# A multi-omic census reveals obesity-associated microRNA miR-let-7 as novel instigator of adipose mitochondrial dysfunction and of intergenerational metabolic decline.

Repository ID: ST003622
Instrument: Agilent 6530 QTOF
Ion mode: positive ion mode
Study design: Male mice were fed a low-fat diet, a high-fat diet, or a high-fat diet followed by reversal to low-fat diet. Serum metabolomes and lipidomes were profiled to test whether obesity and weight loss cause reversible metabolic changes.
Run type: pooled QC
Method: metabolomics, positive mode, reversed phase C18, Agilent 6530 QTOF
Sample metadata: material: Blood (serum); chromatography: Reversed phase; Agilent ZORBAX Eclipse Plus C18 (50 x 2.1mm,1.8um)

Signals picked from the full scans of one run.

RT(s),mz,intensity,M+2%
225,80.9449,4.6e2,-
226,151.0951,1.6e3,-
226,185.9875,5.0e2,-
226,117.9375,4.0e2,-
226,224.9895,3.7e2,-
228,264.0793,7.9e2,-
228,69.9922,5.8e2,-
228,925.0078,3.9e2,-
231,154.9700,1.6e3,-
231,90.0087,1.5e3,-
231,120.0780,1.3e3,-
231,119.0836,7.8e2,-
231,178.9913,4.1e2,-
233,85.0285,1.0e3,-
233,186.9738,8.8e2,-
233,181.9879,8.5e2,-
233,109.9472,8.2e2,-
233,140.9920,7.0e2,-
233,104.0713,4.9e2,-
233,836.1618,3.5e2,-
233,128.0155,3.3e2,-
234,201.0736,1.9e3,-
234,194.1209,1.2e3,-
234,199.9905,1.1e3,-
234,140.9613,9.2e2,-
235,174.9549,7.1e2,-
235,89.5820,6.0e2,-
235,204.1186,5.7e2,-
235,234.9468,4.3e2,-
235,172.9591,1.2e3,-
235,115.0816,1.1e3,-
235,183.9858,1.1e3,-
235,98.0579,5.5e2,-
236,229.1541,1.8e3,-
236,301.1269,1.4e3,-
236,122.1733,5.1e2,-
238,151.0351,1.4e3,-
240,89.0599,1.9e3,-
240,142.0582,8.3e2,-
240,139.0494,6.8e2,-
240,99.0416,5.2e2,-
243,923.3784,1.1e3,-
245,183.0958,1.3e3,-
245,960.9612,4.3e2,-
247,177.1115,1.8e3,-
247,716.1285,7.4e2,-
251,102.1273,1.5e3,-
251,91.5052,1.2e3,-
251,72.9870,5.8e2,-
253,103.0389,1.6e3,-
253,227.1752,1.1e3,-
253,716.1199,1.1e3,-
253,116.0692,1.0e3,-
253,139.9639,9.3e2,-
253,186.9744,7.5e2,-
253,108.9634,6.2e2,-
253,156.9688,6.1e2,-
258,124.0868,7.5e2,-
258,104.1076,5.5e2,-
260,178.1205,1.6e3,-
260,245.1848,1.6e3,-
260,195.9940,1.3e3,-
260,143.9943,7.0e2,-
265,238.1079,1.4e3,-
265,154.9665,1.3e3,-
265,172.9569,1.1e3,-
265,87.5092,5.5e2,-
265,199.0341,4.9e2,-
267,171.0995,1.3e3,-
267,332.2037,1.2e3,-
267,61.0362,9.1e2,-
267,239.1456,7.8e2,-
267,109.9479,6.4e2,-
270,64.0793,6.9e2,-
272,60.0459,1.6e3,-
272,178.1236,1.4e3,-
272,144.0359,9.6e2,-
272,143.1295,6.8e2,-
275,199.0928,9.1e2,-
276,183.0995,1.6e3,-
276,82.0239,9.1e2,-
276,89.0083,8.3e2,-
276,123.0759,6.8e2,-
278,146.9801,1.3e3,-
278,140.9618,7.2e2,-
278,100.1844,6.8e2,-
278,199.9891,4.6e2,-
281,169.0850,1.2e3,-
281,441.2946,7.1e2,-
283,120.0662,4.6e2,-
285,419.3114,1.2e3,-
285,90.0082,1.2e3,-
285,59.0597,8.9e2,-
285,109.9429,6.0e2,-
288,103.9559,1.0e3,-
301,147.0809,1.5e3,-
303,673.2309,1.4e3,-
303,130.0076,5.1e2,-
315,541.2030,1.9e3,-
322,695.2615,9.6e2,-
